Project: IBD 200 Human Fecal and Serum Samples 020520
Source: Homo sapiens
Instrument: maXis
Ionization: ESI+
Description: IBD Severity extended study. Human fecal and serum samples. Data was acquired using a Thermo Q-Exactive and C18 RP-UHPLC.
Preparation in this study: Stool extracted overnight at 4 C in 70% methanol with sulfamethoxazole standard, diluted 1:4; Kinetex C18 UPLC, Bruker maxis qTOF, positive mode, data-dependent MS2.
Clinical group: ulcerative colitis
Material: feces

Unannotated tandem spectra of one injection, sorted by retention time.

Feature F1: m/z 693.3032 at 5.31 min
127.047 6
146.055 13
191.101 7
202.083 100
325.150 91
326.153 13
327.159 5
395.949 6

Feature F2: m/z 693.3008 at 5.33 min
146.057 11
201.974 5
202.083 75
203.089 6
281.164 6
325.152 100
326.151 10

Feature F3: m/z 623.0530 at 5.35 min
289.942 7
290.930 5
351.959 7
353.954 5
393.967 15
413.978 12
415.973 15
455.987 21
475.993 22
477.990 39
478.988 6
540.006 100
541.012 15
558.018 34

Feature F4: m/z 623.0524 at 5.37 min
269.937 5
289.942 5
331.954 9
351.959 10
393.972 24
413.977 11
415.973 14
455.986 20
475.993 21
477.991 39
540.006 100
541.009 14
558.015 35
559.020 6

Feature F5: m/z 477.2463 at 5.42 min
210.128 11
238.123 2
266.154 100
267.157 20
268.160 2

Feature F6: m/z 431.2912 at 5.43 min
105.072 47
123.043 44
133.106 46
137.059 50
429.260 100

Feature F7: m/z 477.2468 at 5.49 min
123.056 4
210.128 5
238.123 4
266.154 100
267.154 18
475.339 36

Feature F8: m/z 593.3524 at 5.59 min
124.074 8
135.001 2
180.102 100
181.107 17
197.075 3
303.171 64
304.174 10
343.164 23
344.169 8
345.169 2
395.245 2
468.248 18
469.260 3
470.255 3

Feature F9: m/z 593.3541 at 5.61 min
124.076 5
164.072 3
180.101 100
181.104 11
182.109 2
303.169 60
304.174 15
343.165 18
344.171 9
345.171 3
468.249 11
469.253 2

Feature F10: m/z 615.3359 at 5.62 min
146.059 7
147.060 5
173.078 4
202.084 36
203.088 6
251.091 4
281.163 9
313.152 100
314.157 12
325.152 46
326.151 9
367.163 5
490.227 10
491.243 7

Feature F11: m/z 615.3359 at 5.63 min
190.084 5
202.084 71
203.089 6
279.146 9
281.164 7
313.151 100
314.155 27
325.152 72
326.159 17
329.089 6
367.172 6
438.174 6
490.238 6
559.287 6

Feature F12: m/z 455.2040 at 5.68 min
123.041 5
123.079 6
144.103 5
151.110 5
209.084 7
210.129 11
223.054 5
254.155 5
263.082 7
266.155 100
267.158 31
277.215 5
281.090 5
307.140 5

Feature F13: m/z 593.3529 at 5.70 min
124.076 8
180.102 100
181.105 12
303.170 58
304.174 10
343.165 11
344.172 8
468.249 8
469.252 3

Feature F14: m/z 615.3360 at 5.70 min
146.057 7
180.101 4
190.082 4
202.084 48
203.088 7
281.164 5
303.168 2
313.153 100
314.154 17
325.152 59
326.156 9
367.163 4
490.234 12
491.228 3

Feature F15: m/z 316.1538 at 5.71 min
124.075 12
134.098 5
138.092 4
178.055 8
180.102 100
181.103 11
196.067 5
204.033 11
206.049 10
218.052 4
222.045 20
223.046 4
240.057 8
314.341 51

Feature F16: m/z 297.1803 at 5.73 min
110.060 30
124.076 19
125.083 37
126.091 33
131.073 100
132.080 12
136.075 19
140.078 10
154.075 41
164.070 18
166.086 85
179.092 13
180.102 43
271.142 14

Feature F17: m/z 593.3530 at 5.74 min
124.075 9
180.102 100
181.104 14
303.170 54
304.175 10
343.165 11
344.171 9
468.250 8
469.256 3

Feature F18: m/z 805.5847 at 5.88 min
155.070 3
173.080 3
413.264 14
414.271 8
415.282 100
416.288 22
417.290 5
493.209 3
507.924 3

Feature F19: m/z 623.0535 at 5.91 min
269.936 5
331.954 9
351.961 6
353.955 5
393.970 21
413.974 13
415.974 14
455.986 15
457.982 5
475.995 24
477.989 44
540.006 100
541.008 11
558.018 28

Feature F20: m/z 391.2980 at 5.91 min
109.100 29
119.085 28
145.102 100
147.117 37
149.133 44
159.116 41
161.132 33
199.148 29
201.162 37
213.163 33
227.179 33
309.258 93
337.253 29
355.261 49

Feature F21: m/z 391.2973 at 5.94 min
107.086 32
119.085 27
133.100 29
145.101 100
147.116 32
149.132 38
159.116 28
199.148 41
201.164 32
213.162 26
215.179 29
309.257 91
310.261 25
355.261 52

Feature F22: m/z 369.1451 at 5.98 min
89.039 5
117.033 36
136.051 10
137.059 7
145.028 100
146.033 11
149.059 15
151.075 8
161.059 15
177.054 96
178.057 10
225.092 8
253.085 16
285.111 9

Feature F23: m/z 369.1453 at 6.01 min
89.039 8
117.033 39
136.052 9
137.059 7
145.028 100
146.034 12
149.059 17
161.059 17
177.054 75
178.058 7
221.060 6
225.091 8
253.086 14
285.112 6

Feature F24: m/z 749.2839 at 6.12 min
123.042 5
145.028 21
177.054 100
178.058 10
231.063 20
257.078 8
259.094 11
285.112 6
363.123 4
369.137 14
381.134 12
382.136 5
385.186 4
449.149 5

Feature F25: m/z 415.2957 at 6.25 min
93.070 63
107.085 51
119.086 77
121.100 57
147.114 75
161.131 97
215.181 53
221.155 55
261.190 59
357.279 100
358.283 65
395.228 71
396.234 66
413.232 85

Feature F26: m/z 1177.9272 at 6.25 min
155.069 6
339.266 5
357.279 100
358.282 23
359.288 4
375.289 52
376.295 9
393.299 12
767.582 12
768.578 6
785.592 98
786.595 51
787.598 19
788.606 5

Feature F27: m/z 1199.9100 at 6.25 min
155.069 2
415.282 98
416.285 24
417.289 5
433.291 5
434.300 2
807.575 100
808.579 49
809.583 17
810.589 3

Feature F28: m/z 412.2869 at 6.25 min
135.119 5
149.132 7
163.148 5
175.150 5
203.179 6
215.177 7
221.154 6
236.166 5
261.182 6
275.201 5
339.271 6
357.279 100
358.280 26
395.226 6

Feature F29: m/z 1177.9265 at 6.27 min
143.069 7
155.069 16
173.080 8
205.106 11
357.280 100
358.280 21
375.292 45
376.290 20
439.211 8
767.581 15
768.581 11
785.594 80
786.600 43
787.602 19

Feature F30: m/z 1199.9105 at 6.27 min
143.069 5
155.069 36
173.081 6
213.110 7
249.129 6
307.178 7
415.282 65
416.285 12
433.292 5
439.222 6
529.283 6
807.573 100
808.577 45
809.579 12

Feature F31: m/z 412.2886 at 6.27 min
119.089 8
123.118 7
149.132 12
161.133 12
175.144 7
195.136 17
215.179 18
216.184 7
217.197 10
321.252 7
339.263 14
357.279 100
358.279 30
397.310 10

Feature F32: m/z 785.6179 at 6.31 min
155.068 5
158.093 3
193.087 6
247.168 4
337.254 5
339.267 5
355.259 6
356.264 5
357.278 100
358.282 39
359.281 5
375.291 11
376.296 5
757.233 3

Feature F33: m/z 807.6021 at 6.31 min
113.058 3
115.076 5
123.082 3
413.265 61
414.268 26
415.282 100
416.289 13
417.268 3
433.290 5

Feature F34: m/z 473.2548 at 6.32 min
80.948 87
237.111 37
271.113 38
283.109 36
413.277 34
415.285 97
429.237 61
431.240 63
435.244 92
437.261 100
447.239 39
449.248 41
471.221 37
471.325 35

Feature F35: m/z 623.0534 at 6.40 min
290.926 5
331.952 8
351.960 5
393.972 22
413.976 11
415.977 11
455.986 20
457.985 6
475.998 22
477.989 41
540.006 100
541.012 19
558.016 31
559.013 5

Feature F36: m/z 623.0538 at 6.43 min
331.951 9
351.961 7
353.955 5
393.972 23
395.966 5
413.976 12
415.973 14
455.988 20
457.985 8
475.993 16
477.988 32
540.007 100
541.013 9
558.017 32

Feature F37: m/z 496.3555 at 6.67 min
86.096 8
104.106 35
125.000 12
166.062 5
184.073 100
185.077 13
437.017 5

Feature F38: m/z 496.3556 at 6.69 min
86.098 6
90.976 3
104.107 32
123.039 4
125.002 4
165.048 4
165.091 4
184.073 100
185.077 16
233.155 4
237.110 3
258.105 5
311.140 4
478.321 6

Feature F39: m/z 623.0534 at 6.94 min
125.992 4
331.953 11
351.960 10
353.959 7
393.971 15
413.976 9
415.974 11
455.986 13
457.980 7
475.994 17
477.989 31
540.006 100
541.010 13
558.017 32

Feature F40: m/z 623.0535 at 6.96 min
291.937 6
331.953 5
351.960 7
393.971 19
413.975 11
415.972 12
455.991 20
457.986 6
475.994 18
477.989 33
540.006 100
541.013 12
558.017 31
559.018 4

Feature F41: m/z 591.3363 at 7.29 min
112.049 3
179.106 3
180.101 40
217.078 3
225.073 3
227.895 3
287.138 4
299.142 3
301.154 100
302.160 15
303.161 9
377.235 3
466.237 9
467.233 5

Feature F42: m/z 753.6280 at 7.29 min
135.116 9
149.132 13
181.119 5
195.138 12
205.163 9
209.152 9
249.188 8
263.197 6
323.274 12
341.284 24
342.289 7
359.293 100
360.298 29
361.303 4

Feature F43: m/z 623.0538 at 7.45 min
289.942 5
331.952 7
349.967 5
351.960 7
391.975 4
393.970 19
413.979 10
415.972 11
455.985 19
475.992 16
477.989 37
540.007 100
541.009 13
558.014 27

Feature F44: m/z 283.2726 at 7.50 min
67.054 29
69.070 82
79.054 75
81.070 72
83.085 74
91.053 39
93.069 99
95.085 100
97.064 64
97.101 37
107.085 89
111.080 29
121.101 65
135.116 65

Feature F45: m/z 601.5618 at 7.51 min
125.095 17
135.116 21
139.111 23
149.133 18
153.126 33
163.147 21
177.164 14
199.168 16
247.241 74
248.245 19
265.253 100
266.258 22
283.263 96
284.267 16

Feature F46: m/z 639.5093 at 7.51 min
123.041 4
179.104 4
197.073 6
221.081 3
321.207 20
339.220 100
340.227 16
345.242 11
353.156 4
357.231 82
358.238 7
359.241 5
375.242 8
382.192 5

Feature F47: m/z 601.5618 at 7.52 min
83.086 17
111.080 20
121.102 14
129.089 14
149.131 27
153.127 16
163.149 17
167.142 19
181.156 16
247.242 69
248.247 15
265.252 69
266.256 22
283.263 100

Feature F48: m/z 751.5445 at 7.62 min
362.934 82
449.256 100
517.282 85

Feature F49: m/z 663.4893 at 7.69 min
128.957 100
343.216 90

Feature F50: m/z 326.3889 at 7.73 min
91.055 12
123.080 12
186.219 100
187.225 54

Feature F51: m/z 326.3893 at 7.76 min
85.099 9
184.207 28
186.221 100
187.223 28

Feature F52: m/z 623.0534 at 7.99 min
289.944 7
329.958 5
331.956 10
351.956 5
393.968 16
413.979 17
415.971 15
455.989 19
457.981 6
475.993 15
477.990 39
540.006 100
541.009 12
558.016 45

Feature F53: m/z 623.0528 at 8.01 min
329.961 5
331.951 11
351.958 8
393.968 16
413.976 8
415.974 12
455.987 28
457.984 8
475.997 15
477.989 39
540.007 100
541.011 13
558.016 33
559.020 5

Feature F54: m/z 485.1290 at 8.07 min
112.080 58
123.042 97
125.018 75
165.050 74
181.083 58
295.151 76
483.258 100

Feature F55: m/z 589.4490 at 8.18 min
123.041 100
211.090 48
267.117 55
325.157 44
357.347 62
501.330 53

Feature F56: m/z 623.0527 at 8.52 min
331.954 10
351.959 9
393.969 17
413.976 9
415.970 11
455.989 19
457.984 6
475.993 21
477.990 35
478.987 6
540.007 100
541.006 9
558.016 32
559.024 5

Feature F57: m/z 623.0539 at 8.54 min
125.991 7
331.953 10
351.958 7
353.958 9
393.970 16
413.976 16
415.970 11
455.991 16
475.997 19
477.989 44
540.008 100
541.009 12
558.016 35
559.021 9

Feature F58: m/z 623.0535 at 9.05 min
269.941 6
289.942 7
331.956 9
351.960 7
393.970 16
413.978 10
415.975 10
455.988 21
457.981 7
475.997 17
477.988 46
540.006 100
541.004 12
558.013 29

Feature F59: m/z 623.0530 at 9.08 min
289.944 10
331.954 13
351.958 9
353.954 9
393.970 20
413.978 12
415.980 10
416.962 6
455.987 18
475.995 16
477.990 31
540.008 100
541.009 15
558.015 35

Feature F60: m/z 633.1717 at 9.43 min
158.966 89
197.078 66
200.950 85
211.094 55
213.081 65
226.968 88
252.874 59
283.118 70
295.148 52
356.060 55
631.504 100

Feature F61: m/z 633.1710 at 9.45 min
137.059 57
158.962 95
179.065 74
181.084 69
184.887 71
197.076 57
237.112 100
299.071 61
309.138 63
333.206 58
351.179 61
362.854 81
409.215 65
631.449 80

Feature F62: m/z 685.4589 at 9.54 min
83.061 23
121.060 32
123.042 100
195.099 24
197.074 29
216.926 40
226.959 30
237.108 32
277.141 28
325.131 23
327.147 30
367.177 23
387.214 31
683.326 23

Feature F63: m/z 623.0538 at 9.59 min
329.959 6
331.954 10
351.957 7
393.969 17
395.972 6
413.978 8
415.971 9
455.984 17
457.984 7
475.995 10
477.989 31
540.006 100
541.013 10
558.018 28

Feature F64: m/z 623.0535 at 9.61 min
123.041 8
289.943 9
331.952 10
393.969 17
413.985 11
415.975 18
455.989 24
457.980 7
475.994 27
477.991 49
478.988 6
540.007 100
541.008 13
558.016 30

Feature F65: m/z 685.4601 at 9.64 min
123.040 100
123.078 60
177.092 44
179.066 69
184.885 40
197.080 37
209.077 69
216.924 68
221.109 37
335.181 70
627.450 36
683.361 48
683.589 50
683.945 38

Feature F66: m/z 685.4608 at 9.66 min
123.042 100
137.057 61
138.061 38
179.066 42
205.086 37
207.098 37
216.923 40
226.948 74
243.936 45
251.133 43
265.108 35
267.122 41
323.149 45
460.222 41

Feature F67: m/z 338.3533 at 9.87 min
69.070 84
79.054 40
81.070 48
83.085 100
93.069 50
95.086 53
97.065 55
97.101 76
100.075 52
107.085 53
109.101 42
111.080 44
121.101 47
135.117 45

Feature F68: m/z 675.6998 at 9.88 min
95.084 4
97.100 5
111.117 5
121.101 4
123.116 4
135.116 5
139.151 4
149.132 5
209.075 4
303.304 14
321.315 24
322.318 5
338.341 100
339.343 23

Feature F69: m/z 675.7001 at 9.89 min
83.085 7
97.101 7
109.101 6
111.080 5
111.117 10
121.102 4
128.106 7
135.117 8
149.132 5
163.147 6
303.304 15
321.315 25
338.342 100
339.344 23

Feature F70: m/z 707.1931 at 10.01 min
123.041 100
125.022 69
153.053 70
209.079 72
216.916 94
284.812 70
309.167 79
310.839 68
343.134 81
367.212 92
397.181 73
446.702 74
705.462 80
705.528 70

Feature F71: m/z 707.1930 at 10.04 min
123.040 42
137.058 51
163.073 43
184.887 40
197.074 50
200.951 42
209.078 61
211.097 44
226.950 82
311.156 42
336.928 100
381.185 41
447.319 50
705.519 42

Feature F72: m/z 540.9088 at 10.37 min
123.040 18
197.079 11
200.952 100
201.953 8
216.923 9
226.951 12
237.113 10
295.149 8
336.930 25
351.175 10
409.218 7
538.266 7
539.235 8
539.284 21

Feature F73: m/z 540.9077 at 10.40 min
64.977 10
123.042 16
158.965 9
197.076 10
200.951 100
201.959 9
211.091 9
223.099 8
226.950 23
237.108 26
251.135 12
253.105 10
336.929 18
539.267 27

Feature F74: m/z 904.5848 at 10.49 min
211.092 46
216.919 46
226.949 92
296.995 45
430.905 100
566.890 55
634.882 42
735.132 43
770.862 40
900.715 44
901.438 53
901.481 58
902.078 53
902.592 79

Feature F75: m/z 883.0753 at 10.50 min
200.950 31
226.954 100
309.181 30
352.901 40
418.977 27
430.917 24
467.230 30
472.901 59
540.893 38
614.842 44
879.452 30
880.422 23
880.579 23
881.431 24

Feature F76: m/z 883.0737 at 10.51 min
158.963 33
200.954 50
216.925 29
226.951 100
271.116 30
336.927 33
362.926 51
413.176 33
420.884 32
430.913 35
472.905 60
546.837 29
879.654 32
881.438 42

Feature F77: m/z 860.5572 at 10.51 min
123.038 31
158.964 28
226.952 100
253.102 28
295.153 30
362.925 69
383.166 34
420.881 77
592.816 45
598.847 41
695.365 31
857.430 52
857.721 38
858.460 33

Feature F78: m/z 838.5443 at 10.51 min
163.073 22
181.086 18
200.952 25
226.952 100
294.938 19
362.926 32
367.171 25
430.915 80
498.907 34
566.889 68
630.799 24
632.808 19
702.868 26
836.433 25

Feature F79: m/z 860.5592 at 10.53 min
209.074 32
226.951 100
362.930 37
420.892 38
425.206 35
430.905 31
558.854 31
725.669 31
857.407 31
857.447 60
857.634 47
858.034 46
858.544 53
859.057 41

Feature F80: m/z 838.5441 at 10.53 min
123.039 34
200.950 33
216.923 39
226.951 80
237.107 33
362.923 42
404.921 26
413.166 30
430.923 100
439.201 29
530.871 29
566.890 75
836.058 27
836.483 27

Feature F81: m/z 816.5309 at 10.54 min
226.948 100
237.104 49
253.098 43
281.098 42
336.935 51
410.859 53
455.212 51
457.198 41
546.836 48
548.834 50
813.421 99
813.613 41
813.754 40

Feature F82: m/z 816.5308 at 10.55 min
226.953 100
253.108 43
293.127 42
295.153 82
353.153 45
383.167 70
410.855 89
420.884 37
548.841 53
813.424 75
813.667 45
814.046 68
814.590 41
815.015 42

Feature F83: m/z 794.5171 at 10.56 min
209.081 55
226.948 54
237.109 56
283.112 28
295.149 38
352.899 76
387.174 28
388.844 31
420.883 100
475.221 34
488.872 56
791.387 28
792.386 34
792.505 33

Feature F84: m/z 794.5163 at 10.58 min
166.089 44
200.955 36
216.925 79
226.951 100
232.128 32
267.114 32
293.136 36
294.936 39
352.894 40
362.923 38
420.886 90
790.593 53
791.389 31
792.516 58

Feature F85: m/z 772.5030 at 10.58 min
123.041 34
158.966 29
197.081 30
216.923 24
226.953 100
311.149 31
362.926 43
430.915 49
472.898 35
498.900 51
566.892 22
572.854 22
769.406 29
770.671 31

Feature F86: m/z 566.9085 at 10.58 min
123.043 8
158.964 13
216.925 10
226.951 100
237.109 8
251.122 5
253.110 6
281.136 6
294.942 6
295.150 7
362.925 12
430.923 7
565.285 5
565.337 9

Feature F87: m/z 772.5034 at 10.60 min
123.039 24
197.078 26
200.952 30
216.925 26
226.950 100
253.107 24
336.924 23
362.927 77
430.914 66
498.900 45
513.398 41
540.876 22
769.387 39
770.485 20

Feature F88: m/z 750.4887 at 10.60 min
158.964 24
216.920 53
218.921 30
226.949 100
254.150 32
297.131 30
352.901 49
362.922 36
410.865 40
420.883 46
478.857 27
546.828 34
747.590 64
748.495 29

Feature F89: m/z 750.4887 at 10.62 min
166.087 39
197.074 28
216.921 28
226.949 100
352.899 39
362.921 31
410.857 69
411.203 30
420.879 46
449.212 34
557.414 39
747.534 32
747.634 29
748.503 29

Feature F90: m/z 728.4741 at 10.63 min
124.047 24
137.056 21
193.082 31
226.950 55
253.102 19
362.930 29
369.160 19
422.886 36
441.214 26
685.435 100
686.445 39
725.331 19
725.399 21
726.381 21

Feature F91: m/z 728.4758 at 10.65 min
90.979 14
137.056 18
181.082 20
226.953 100
237.111 34
253.106 25
311.143 23
352.901 14
354.893 21
685.433 98
687.438 25
688.423 20
725.382 19
726.390 23
